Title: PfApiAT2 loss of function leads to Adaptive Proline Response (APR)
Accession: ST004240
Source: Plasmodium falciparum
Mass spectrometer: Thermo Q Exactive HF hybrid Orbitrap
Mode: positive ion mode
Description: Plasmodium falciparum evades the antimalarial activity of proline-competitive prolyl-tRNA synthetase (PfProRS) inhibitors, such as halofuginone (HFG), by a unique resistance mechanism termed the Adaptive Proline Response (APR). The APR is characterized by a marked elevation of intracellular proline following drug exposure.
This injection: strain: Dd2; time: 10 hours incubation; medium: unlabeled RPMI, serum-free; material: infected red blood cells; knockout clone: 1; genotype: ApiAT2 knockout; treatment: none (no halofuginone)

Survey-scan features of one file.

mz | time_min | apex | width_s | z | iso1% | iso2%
86.096 | 10.17 | 7.9e5 | 2 | - | - | -
130.933 | 10.17 | 7.8e5 | 2 | - | - | -
159.969 | 10.17 | 7.4e5 | 3 | - | - | -
139.988 | 10.17 | 6.4e5 | 2 | - | - | -
171.959 | 10.17 | 6.4e5 | 2 | - | - | -
161.969 | 10.17 | 6.3e5 | 3 | - | - | -
140.996 | 10.17 | 6.1e5 | 2 | 1 | 9 | 47
172.956 | 10.17 | 5.4e5 | 2 | - | - | -
87.092 | 10.17 | 5.3e5 | 2 | - | - | -
145.954 | 10.17 | 4.7e5 | 2 | - | - | -
152.070 | 10.17 | 4.4e5 | 2 | - | - | -
131.930 | 10.17 | 4.1e5 | 2 | - | - | -
133.930 | 10.17 | 4.1e5 | 2 | - | - | -
523.855 | 10.17 | 4.0e5 | 3 | - | - | -
120.102 | 10.17 | 3.9e5 | 2 | - | - | -
90.091 | 10.17 | 3.7e5 | 3 | - | - | -
80.948 | 10.17 | 3.3e5 | 2 | - | - | -
113.964 | 10.17 | 2.7e5 | 3 | - | - | -
181.988 | 10.17 | 2.3e6 | 2 | 1 | 5 | 4
184.986 | 10.17 | 2.0e6 | 2 | 1 | 5 | 36
182.985 | 10.17 | 1.7e6 | 3 | 1 | 6 | -
174.957 | 10.17 | 6.0e5 | 2 | - | - | -
117.102 | 10.17 | 3.9e5 | 3 | - | - | -
121.966 | 10.17 | 3.9e5 | 3 | - | - | -
518.849 | 10.17 | 2.7e5 | 3 | 1 | 34 | 23
500.839 | 10.18 | 6.2e5 | 3 | 1 | 42 | 15
257.197 | 10.20 | 3.0e5 | 9 | 1 | 14 | -
72.081 | 10.22 | 1.2e6 | 3 | - | - | -
215.618 | 10.22 | 5.7e5 | 4 | - | - | -
362.758 | 10.24 | 2.7e5 | 4 | 2 | 49 | -
309.228 | 10.25 | 9.3e5 | 4 | 1 | 19 | -
72.081 | 10.25 | 1.2e6 | 2 | - | - | -
116.071 | 10.25 | 8.2e5 | 3 | - | - | -
253.129 | 10.25 | 1.4e6 | 4 | 1 | 14 | -
140.961 | 10.26 | 4.7e5 | 7 | - | - | -
72.081 | 10.28 | 1.3e6 | 2 | - | - | -
70.065 | 10.28 | 3.7e5 | 2 | - | - | -
122.587 | 10.29 | 2.4e6 | 4 | - | - | -
163.133 | 10.29 | 2.3e6 | 57 | - | - | -
102.128 | 10.29 | 1.7e6 | 5 | - | - | -
125.986 | 10.29 | 1.6e6 | 8 | - | - | -
266.147 | 10.29 | 1.5e6 | 3 | 1 | 11 | -
116.071 | 10.29 | 1.1e6 | 10 | - | - | -
175.119 | 10.29 | 9.6e5 | 5 | 1 | 8 | -
130.086 | 10.29 | 6.9e5 | 5 | 1 | 10 | -
147.113 | 10.29 | 5.7e5 | 5 | 1 | 10 | -
186.213 | 10.29 | 5.3e5 | 10 | - | - | -
70.065 | 10.29 | 4.2e5 | 2 | - | - | -
149.023 | 10.29 | 3.8e5 | 26 | 1 | 10 | -
293.233 | 10.29 | 3.3e5 | 5 | 1 | 18 | -
147.076 | 10.29 | 2.9e5 | 35 | - | - | -
72.081 | 10.31 | 1.1e6 | 3 | - | - | -
124.087 | 10.33 | 6.9e5 | 3 | - | - | -
118.087 | 10.34 | 1.8e6 | 2 | - | - | -
214.100 | 10.34 | 4.0e5 | 12 | - | - | -
384.771 | 10.34 | 3.4e5 | 4 | 2 | 50 | -
102.128 | 10.34 | 1.5e6 | 2 | - | - | -
187.218 | 10.35 | 2.7e5 | 1 | - | - | -
72.081 | 10.36 | 1.1e6 | 1 | - | - | -
125.986 | 10.37 | 1.3e6 | 3 | - | - | -
188.115 | 10.37 | 1.1e6 | 4 | - | - | -
375.223 | 10.37 | 3.3e5 | 4 | - | - | -
399.144 | 10.39 | 2.3e6 | 7 | - | - | -
156.149 | 10.39 | 6.7e5 | 6 | 1 | 11 | -
124.087 | 10.39 | 6.4e5 | 3 | - | - | -
400.148 | 10.41 | 3.3e5 | 8 | - | - | -
72.081 | 10.41 | 1.1e6 | 4 | - | - | -
72.081 | 10.43 | 1.0e6 | 1 | - | - | -
186.213 | 10.43 | 5.2e5 | 8 | - | - | -
214.079 | 10.44 | 3.9e5 | 25 | - | - | -
102.128 | 10.44 | 1.7e6 | 4 | - | - | -
259.249 | 10.44 | 2.7e5 | 6 | - | - | -
186.213 | 10.45 | 4.9e5 | 4 | - | - | -
229.154 | 10.47 | 2.7e6 | 5 | 1 | 10 | -
72.081 | 10.47 | 9.8e5 | 3 | - | - | -
124.087 | 10.47 | 6.1e5 | 1 | - | - | -
186.228 | 10.47 | 4.6e5 | 18 | - | - | -
215.088 | 10.47 | 3.4e5 | 51 | - | - | -
252.144 | 10.48 | 4.3e5 | 5 | 1 | 19 | -
351.205 | 10.48 | 8.4e5 | 4 | 1 | 19 | 6
220.105 | 10.51 | 4.5e5 | 6 | - | - | -
187.218 | 10.51 | 2.7e5 | 2 | - | - | -
113.107 | 10.51 | 7.0e5 | 2 | - | - | -
154.134 | 10.52 | 5.7e5 | 5 | 1 | 12 | -
236.079 | 10.52 | 5.6e5 | 5 | 1 | 9 | -
124.087 | 10.53 | 6.3e5 | 2 | - | - | -
278.207 | 10.53 | 3.4e5 | 7 | - | - | -
102.128 | 10.53 | 1.5e6 | 2 | - | - | -
124.087 | 10.55 | 6.7e5 | 17 | - | - | -
75.100 | 10.55 | 8.1e5 | 3 | - | - | -
104.107 | 10.56 | 1.1e6 | 2 | - | - | -
118.086 | 10.56 | 1.8e6 | 19 | - | - | -
113.107 | 10.57 | 2.0e6 | 5 | - | - | -
129.139 | 10.57 | 1.8e6 | 1 | - | - | -
102.128 | 10.57 | 1.6e6 | 2 | - | - | -
186.213 | 10.57 | 4.8e5 | 9 | - | - | -
384.771 | 10.57 | 4.5e5 | 4 | 2 | 51 | -
118.065 | 10.58 | 9.3e5 | 96 | - | - | -
140.961 | 10.58 | 2.9e5 | 3 | - | - | -
104.107 | 10.58 | 2.2e6 | 2 | 1 | 5 | -
